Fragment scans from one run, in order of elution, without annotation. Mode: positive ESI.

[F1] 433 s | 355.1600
m/e;norm. int.
81.0725;0.29
95.0808;0.43
100.1114;0.39
100.1176;1.00
104.0839;0.29
113.0577;0.29
121.1038;0.43
143.0607;0.38
153.0413;0.30
173.1083;0.31
205.0786;0.56
209.1371;0.55
210.0964;0.48
211.1065;0.35
216.1944;0.46
219.1496;0.31
224.1404;0.31
255.8613;0.30
257.1212;0.44
269.1003;0.30
273.1624;0.31
282.1961;0.31
291.1744;0.47
291.2129;0.35
295.1898;0.36
315.2133;0.39
348.3950;0.33
355.1606;0.71

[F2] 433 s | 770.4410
m/e;norm. int.
116.0506;0.01
134.0601;0.49
135.0617;0.02
152.0706;0.86
153.0694;0.02
153.0797;0.03
266.1063;0.04
601.3736;0.02
619.3832;0.04
620.3792;0.01
620.4009;0.01
638.4057;0.03
752.4473;0.02
770.4462;1.00

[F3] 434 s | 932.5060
m/e;norm. int.
134.0606;0.10
135.0671;0.01
152.0710;0.19
153.0781;0.01
296.1151;0.01
296.1243;0.01
428.1565;0.02
451.3271;0.01
469.3340;0.04
470.3367;0.01
487.3432;0.03
583.3830;0.01
619.3841;0.01
620.3975;0.03
621.3967;0.01
621.4124;0.01
638.4068;0.14
639.4083;0.06
680.4208;0.03
752.4261;0.01
752.4548;0.01
770.4459;0.07
771.4559;0.05
800.4715;0.01
914.4787;0.01
914.5038;0.01
915.4803;0.01
932.5003;1.00

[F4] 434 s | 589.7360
m/e;norm. int.
116.0490;0.07
134.0602;1.00
135.0663;0.10
152.0707;0.32
153.0744;0.02
231.1418;0.01
248.0954;0.02
252.1409;0.01
261.0251;0.02
321.0504;0.02
333.0484;0.02
392.1849;0.02
455.3449;0.01
461.7036;0.01
473.7124;0.02
482.7179;0.03
485.7339;0.02
486.2235;0.02
495.1011;0.04
495.1272;0.02
496.1093;0.02
497.1172;0.02
566.7456;0.07
566.7791;0.02
567.2522;0.11
567.7503;0.01
570.2626;0.03
571.7736;0.01

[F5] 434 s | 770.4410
m/e;norm. int.
116.0497;0.01
134.0604;0.46
135.0631;0.02
152.0709;0.78
153.0741;0.03
266.1035;0.04
267.1052;0.01
601.3680;0.02
601.3870;0.01
602.3815;0.01
619.3832;0.04
620.3907;0.02
638.4066;0.04
639.4141;0.01
770.4475;1.00

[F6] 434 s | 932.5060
m/e;norm. int.
134.0606;0.09
135.0667;0.01
152.0707;0.20
153.0705;0.01
266.1023;0.01
296.1151;0.02
428.1403;0.01
428.1543;0.01
443.3145;0.01
452.3193;0.01
469.3310;0.04
487.3447;0.04
602.3836;0.01
620.3898;0.03
621.3993;0.01
638.4053;0.15
639.4153;0.06
680.3959;0.01
680.4201;0.02
753.4418;0.01
770.4432;0.07
770.4734;0.01
771.4586;0.03
914.4785;0.01
915.4984;0.01
932.4993;1.00

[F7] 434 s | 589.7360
m/e;norm. int.
134.0605;1.00
135.0558;0.02
135.0650;0.06
135.0727;0.03
152.0722;0.35
185.1320;0.02
261.0330;0.03
277.1000;0.02
333.0536;0.03
363.1762;0.02
371.6913;0.02
393.0713;0.02
401.2023;0.03
428.1640;0.02
440.2677;0.02
485.7296;0.03
491.2217;0.03
491.7405;0.02
495.1012;0.03
497.1265;0.02
519.2355;0.02
548.3038;0.02
566.7424;0.04
566.7607;0.02
567.2520;0.08
571.2287;0.02
581.3110;0.02
588.1538;0.02

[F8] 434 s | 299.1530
m/e;norm. int.
78.0422;0.40
83.0872;0.33
109.1050;0.40
119.0910;0.47
131.0490;0.40
132.0090;0.36
133.1017;0.35
135.0871;0.39
143.0852;0.35
143.0963;0.53
144.0828;0.43
146.1057;0.40
147.1229;1.00
156.0909;0.33
161.1332;0.64
161.1480;0.92
175.0894;0.35
175.1546;0.71
183.1131;0.37
187.1314;0.44
194.1122;0.33
212.1362;0.35
216.1005;0.33
216.9833;0.57
218.1866;0.40
233.0943;0.44
233.1276;0.44
257.2183;0.49

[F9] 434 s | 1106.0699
m/e;norm. int.
127.0402;0.04
134.0656;0.06
296.1007;0.04
481.1237;0.04
590.2239;0.04
609.1024;0.07
638.4043;0.26
638.4319;0.10
638.6031;0.07
639.4039;0.27
639.4306;0.18
695.4269;0.05
745.2318;0.04
809.2805;0.07
816.7007;0.04
830.0669;0.05
844.4242;0.04
933.5314;0.07
944.4451;0.04
1077.5687;0.06
1078.2991;0.07
1087.9581;0.05
1094.5540;0.53
1094.5920;0.10
1095.5598;1.00
1096.5626;0.41
1097.3176;0.08
1097.5969;0.04

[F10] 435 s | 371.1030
m/e;norm. int.
104.0795;0.03
106.0731;0.03
133.0631;0.04
134.0617;0.07
141.0934;0.11
143.0862;0.04
168.1753;0.04
169.0836;0.03
169.9706;0.03
170.0870;0.06
195.0925;0.03
201.1172;0.05
223.0949;0.05
245.0453;0.03
251.0901;1.00
252.0932;0.07
253.1823;0.05
253.1980;0.07
261.1509;0.04
267.1975;0.03
270.1068;0.04
272.2145;0.04
284.1729;0.08
284.1848;0.03
330.2101;0.08
331.1907;0.11
331.2041;0.15
353.2791;0.04

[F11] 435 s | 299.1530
m/e;norm. int.
79.0517;0.27
92.0590;0.52
114.0652;1.00
120.0794;0.65
134.0440;0.24
134.1068;0.24
135.0749;0.31
145.1064;0.45
154.9645;0.22
155.0711;0.23
159.1118;0.28
161.1394;0.35
169.1030;0.22
171.1173;0.26
173.0799;0.28
175.1205;0.26
175.9624;0.27
182.1027;0.29
183.1095;0.22
188.0480;0.23
211.1660;0.23
215.1067;0.36
219.1244;0.23
225.1302;0.52
254.9426;0.33
267.1036;0.27
282.2150;0.44
285.1695;0.37

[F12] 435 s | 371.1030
m/e;norm. int.
113.0524;0.03
113.0695;0.04
134.0636;0.04
141.0946;0.23
149.1290;0.04
169.0883;0.18
191.0168;0.03
201.1117;0.06
204.9838;0.05
211.0897;0.04
219.0741;0.04
223.0961;0.15
229.2018;0.06
233.1594;0.03
237.1707;0.04
251.0911;1.00
251.1730;0.05
252.0998;0.09
252.1093;0.03
252.1870;0.06
285.1886;0.03
289.1231;0.05
294.9079;0.04
300.1808;0.03
301.1312;0.03
331.1972;0.18
331.2275;0.03
335.6885;0.03

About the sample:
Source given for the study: cover crops
Preparation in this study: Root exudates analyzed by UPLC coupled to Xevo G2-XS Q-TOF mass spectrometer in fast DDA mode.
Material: root exudate
Title: CoverCrop RootExudates LCMS/MS DDA
Keywords: cover crops
Repository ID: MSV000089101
